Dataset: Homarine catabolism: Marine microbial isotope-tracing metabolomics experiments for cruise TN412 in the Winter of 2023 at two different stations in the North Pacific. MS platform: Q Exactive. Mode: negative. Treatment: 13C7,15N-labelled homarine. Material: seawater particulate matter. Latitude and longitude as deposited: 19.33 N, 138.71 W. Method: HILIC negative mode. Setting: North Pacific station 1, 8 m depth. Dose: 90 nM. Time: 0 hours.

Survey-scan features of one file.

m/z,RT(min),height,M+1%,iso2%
108.056,19.97,2.1e5,-,-
127.050,19.97,1.3e5,-,-
128.034,19.97,5.0e4,-,-
212.018,19.97,4.8e4,-,-
134.054,19.97,4.5e4,-,-
117.045,19.98,1.2e5,-,-
119.043,19.98,6.1e4,-,-
176.065,19.98,5.7e4,-,-
206.068,19.98,5.1e4,-,-
93.019,19.98,5.0e4,-,-
188.082,19.98,4.9e4,-,-
96.027,19.98,4.5e4,-,-
176.082,20.00,1.0e5,-,-
237.089,20.00,6.5e4,-,-
131.060,20.01,5.0e4,-,-
96.044,20.03,7.4e4,-,-
61.036,20.03,7.3e4,-,-
131.043,20.03,5.0e4,-,-
152.983,20.03,4.8e4,-,-
72.992,20.05,8.9e4,-,-
164.057,20.05,7.3e4,-,-
119.048,20.05,6.6e4,-,-
129.045,20.05,5.8e4,-,-
102.055,20.05,5.3e4,-,-
125.054,20.05,4.4e4,-,-
249.970,20.05,4.4e4,-,-
123.030,20.06,6.9e4,-,-
180.041,20.06,5.0e4,-,-
158.054,20.06,5.0e4,-,-
310.897,20.06,4.5e4,-,-
78.918,20.08,6.0e4,-,-
215.094,20.08,5.9e4,-,-
288.958,20.08,5.0e4,-,-
144.019,20.09,6.8e4,-,-
136.014,20.09,5.3e4,-,-
109.003,20.09,5.0e4,-,-
123.067,20.09,4.7e4,-,-
226.918,20.09,4.4e4,-,-
61.027,20.11,7.4e4,-,-
76.987,20.12,3.7e5,-,-
137.054,20.12,9.2e4,-,-
126.019,20.12,4.8e4,-,-
83.032,20.12,4.5e4,-,-
115.003,20.12,4.4e4,-,-
80.024,20.14,4.6e4,-,-
122.043,20.14,4.4e4,-,-
158.963,20.18,4.4e4,-,-
194.970,20.18,4.4e4,-,-
214.081,20.20,1.3e5,-,-
190.081,20.20,5.5e4,-,-
61.005,20.20,5.4e4,-,-
151.070,20.20,4.8e4,-,-
122.024,20.20,4.6e4,-,-
167.045,20.22,4.7e4,-,-
230.105,20.23,8.7e4,-,-
311.897,20.23,7.3e4,-,-
197.083,20.23,6.2e4,-,-
187.958,20.23,4.5e4,-,-
203.093,20.25,1.2e5,-,-
310.898,20.25,4.8e4,-,-
187.081,20.25,4.7e4,-,-
135.982,20.28,5.1e4,-,-
244.084,20.29,6.1e4,-,-
181.072,20.29,5.6e4,-,-
91.012,20.29,4.6e4,-,-
138.066,20.31,3.5e5,-,-
137.046,20.31,1.4e5,-,-
213.089,20.31,6.5e4,-,-
99.055,20.31,6.0e4,-,-
178.073,20.31,5.9e4,-,-
121.003,20.31,5.7e4,-,-
156.041,20.31,5.6e4,-,-
144.019,20.31,5.6e4,-,-
64.005,20.31,5.2e4,-,-
134.054,20.31,5.0e4,-,-
171.138,20.31,4.9e4,-,-
110.037,20.31,4.9e4,-,-
117.020,20.32,1.7e5,-,-
149.082,20.32,5.8e4,-,-
124.039,20.34,6.2e4,-,-
124.014,20.35,5.8e4,-,-
158.054,20.35,5.2e4,-,-
61.017,20.37,3.0e5,-,-
153.030,20.37,6.4e4,-,-
188.082,20.37,5.1e4,-,-
61.017,20.40,1.7e5,-,-
254.425,20.40,4.8e4,-,-
137.035,20.42,3.2e5,-,-
200.094,20.42,1.3e5,-,-
153.066,20.42,4.5e4,-,-
115.029,20.43,1.2e5,-,-
168.077,20.43,7.2e4,-,-
139.014,20.43,5.6e4,-,-
93.019,20.43,5.5e4,-,-
127.014,20.43,5.4e4,-,-
124.059,20.43,4.9e4,-,-
187.073,20.43,4.4e4,-,-
218.105,20.43,4.4e4,-,-
213.089,20.46,7.4e4,-,-
237.089,20.46,6.4e4,-,-
